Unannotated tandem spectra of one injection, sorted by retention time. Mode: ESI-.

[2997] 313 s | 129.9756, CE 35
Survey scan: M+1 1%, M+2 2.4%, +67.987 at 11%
# ++++ [> 50 %]
61.9880

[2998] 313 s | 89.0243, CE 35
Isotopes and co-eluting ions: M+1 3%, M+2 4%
# ++++ [> 50 %]
89.0241
# +++ [15–50 %]
59.1426	66.1937	69.7556
# ++ [4–15 %]
63.3329	66.6747	69.0586	69.2214

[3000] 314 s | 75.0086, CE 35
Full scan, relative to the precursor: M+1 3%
# ++++ [> 50 %]
75.0085
# +++ [15–50 %]
54.8357	56.8333	73.4981

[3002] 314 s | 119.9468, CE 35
# ++++ [> 50 %]
61.9880
# ++ [4–15 %]
51.0908	59.4433	65.6512	66.6753	77.2875	85.8735	92.5537

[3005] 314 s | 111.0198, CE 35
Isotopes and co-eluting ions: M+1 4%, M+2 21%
# ++++ [> 50 %]
86.0284	91.1182	111.0197
# +++ [15–50 %]
63.0401	77.0162

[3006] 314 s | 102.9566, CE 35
# ++++ [> 50 %]
51.9488	56.3662	70.8733	82.5900

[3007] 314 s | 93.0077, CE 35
# ++++ [> 50 %]
51.0465	51.1857	60.6878	66.4767	68.4065	69.0148	70.1960

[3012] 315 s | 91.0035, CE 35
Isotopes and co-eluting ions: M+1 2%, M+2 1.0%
# ++++ [> 50 %]
59.8784	77.6325	83.2587	84.1389

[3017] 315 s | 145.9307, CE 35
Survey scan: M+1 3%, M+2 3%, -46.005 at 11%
# ++++ [> 50 %]
61.9879
# +++ [15–50 %]
50.5483	51.7365	54.6824	55.1487	59.9774	66.2710	67.6441	70.4319	95.5617	99.1698	139.6982

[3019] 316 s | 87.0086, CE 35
# ++++ [> 50 %]
57.3005	59.8659	68.0807	79.9581	80.0086

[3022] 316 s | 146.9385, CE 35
# ++++ [> 50 %]
61.9880

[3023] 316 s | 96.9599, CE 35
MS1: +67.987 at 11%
# ++++ [> 50 %]
78.9587	79.9571	96.9598
# ++ [4–15 %]
53.3463	58.1054	71.1517	75.3563	76.8080	80.7638

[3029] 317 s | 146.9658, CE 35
# ++++ [> 50 %]
61.9880

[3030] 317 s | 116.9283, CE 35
# ++++ [> 50 %]
99.9254	116.9282
# +++ [15–50 %]
71.0497	73.0292

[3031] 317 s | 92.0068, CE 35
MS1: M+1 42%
# ++++ [> 50 %]
60.6547	65.4592	71.0568	72.1209	76.2668	87.7171	89.8534

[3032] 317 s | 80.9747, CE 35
# ++++ [> 50 %]
51.4967	56.7942	59.9566	76.3910	79.2642

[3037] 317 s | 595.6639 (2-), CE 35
# ++++ [> 50 %]
595.6633
# +++ [15–50 %]
78.9587	158.9249	402.9938
# ++ [4–15 %]
54.5338	55.0253	55.1446	55.3416	62.8396	64.6009	77.4883	93.6507	93.6592	96.9691	100.5379	111.0197	134.1373	134.6079	145.3641	145.4261	150.1750	175.6510	217.5644	272.9567	279.8967	384.9843	442.1946	603.2627	634.5595	745.7122	788.3293	836.8729	926.7621	966.6179	1062.1481	1093.8438

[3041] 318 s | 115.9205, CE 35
# ++++ [> 50 %]
59.0189	74.0243	97.0727	99.9254

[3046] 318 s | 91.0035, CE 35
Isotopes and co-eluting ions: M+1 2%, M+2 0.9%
# ++++ [> 50 %]
53.3471	57.5287	79.7711

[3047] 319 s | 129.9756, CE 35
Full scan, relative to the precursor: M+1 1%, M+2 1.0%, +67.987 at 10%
# ++++ [> 50 %]
61.9880

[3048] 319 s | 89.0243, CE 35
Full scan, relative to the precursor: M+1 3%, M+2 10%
# ++++ [> 50 %]
89.0241
# +++ [15–50 %]
50.7608	52.8899	63.0901

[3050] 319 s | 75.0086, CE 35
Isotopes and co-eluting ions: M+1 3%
# ++++ [> 50 %]
75.0084
# +++ [15–50 %]
57.8656	66.2704	69.6249	72.2328

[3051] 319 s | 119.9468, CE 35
# ++++ [> 50 %]
61.9880
# ++ [4–15 %]
72.9991	79.1121	82.0751

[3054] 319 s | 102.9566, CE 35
# ++++ [> 50 %]
52.6378	53.2350	53.2991	60.3959	68.8009	71.2724	77.9517

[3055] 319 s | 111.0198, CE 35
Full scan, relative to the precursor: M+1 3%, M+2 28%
# ++++ [> 50 %]
52.3579	55.5780	60.0696	64.2803	76.7092	77.5717	78.9585	97.4454	111.0196
# +++ [15–50 %]
90.4424	97.2440

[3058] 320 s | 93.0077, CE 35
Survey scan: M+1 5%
# ++++ [> 50 %]
57.6167	70.1329

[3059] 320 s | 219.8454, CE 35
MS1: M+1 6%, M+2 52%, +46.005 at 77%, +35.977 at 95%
# ++++ [> 50 %]
62.9867	67.7322	77.3961	79.5558	117.8297

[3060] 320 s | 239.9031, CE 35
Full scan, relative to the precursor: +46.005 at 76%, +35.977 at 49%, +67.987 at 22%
# ++++ [> 50 %]
55.0812	61.9881	113.9346	187.2072	195.1055	209.8889

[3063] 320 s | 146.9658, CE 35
# ++++ [> 50 %]
61.9880

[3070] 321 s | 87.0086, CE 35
# ++++ [> 50 %]
56.3476	61.6790	65.4190	70.1057	71.7191	71.8055	73.0283

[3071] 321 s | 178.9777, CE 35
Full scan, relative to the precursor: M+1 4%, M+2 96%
# ++++ [> 50 %]
90.9978	134.9874
# +++ [15–50 %]
52.0225	103.8480	150.9532	165.1369

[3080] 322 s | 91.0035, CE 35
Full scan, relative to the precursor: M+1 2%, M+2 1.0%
# ++++ [> 50 %]
57.3097	62.5440	75.4182	75.8208

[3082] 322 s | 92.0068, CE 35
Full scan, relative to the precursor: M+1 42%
# ++++ [> 50 %]
51.3792	52.6747	53.4103	62.0807	65.5174	65.8448	72.2598	73.4119	84.5372

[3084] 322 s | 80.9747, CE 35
# ++++ [> 50 %]
51.6276	53.1181	55.3791	58.8029	65.5010	76.4545

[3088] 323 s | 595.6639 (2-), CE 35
# ++++ [> 50 %]
595.6630
# +++ [15–50 %]
78.9588	158.9248	402.9938
# ++ [4–15 %]
60.5565	67.6528	69.0042	85.2921	96.9693	99.2507	101.7765	104.5288	111.0196	116.9458	123.8473	127.0928	171.7751	173.5539	203.8391	208.7413	239.1821	265.6807	272.9563	289.9528	331.0501	331.1621	374.2064	384.9844	393.8874	470.0661	603.2641	702.6743	849.7220	986.6850	1122.0254

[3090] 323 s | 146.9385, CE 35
# ++++ [> 50 %]
61.9880

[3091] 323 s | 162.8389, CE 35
# ++++ [> 50 %]
61.9879	128.0380	162.8388
# +++ [15–50 %]
113.0656

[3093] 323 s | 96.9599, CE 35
# ++++ [> 50 %]
78.9587	79.9571	96.9597
# ++ [4–15 %]
61.0302	69.0260	69.0339

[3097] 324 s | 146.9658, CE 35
# ++++ [> 50 %]
61.9880

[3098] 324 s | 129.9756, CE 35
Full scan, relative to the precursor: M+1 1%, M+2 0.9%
# ++++ [> 50 %]
61.9880

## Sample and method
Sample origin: Vibrio cholerae
Acquired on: Thermo Fusion Orbitrap
Study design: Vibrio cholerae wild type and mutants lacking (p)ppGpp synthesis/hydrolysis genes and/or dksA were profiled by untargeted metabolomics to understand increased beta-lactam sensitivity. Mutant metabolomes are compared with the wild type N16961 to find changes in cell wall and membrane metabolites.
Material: bacterial cells
Strain: N16961 background
Method: rp neg
Sample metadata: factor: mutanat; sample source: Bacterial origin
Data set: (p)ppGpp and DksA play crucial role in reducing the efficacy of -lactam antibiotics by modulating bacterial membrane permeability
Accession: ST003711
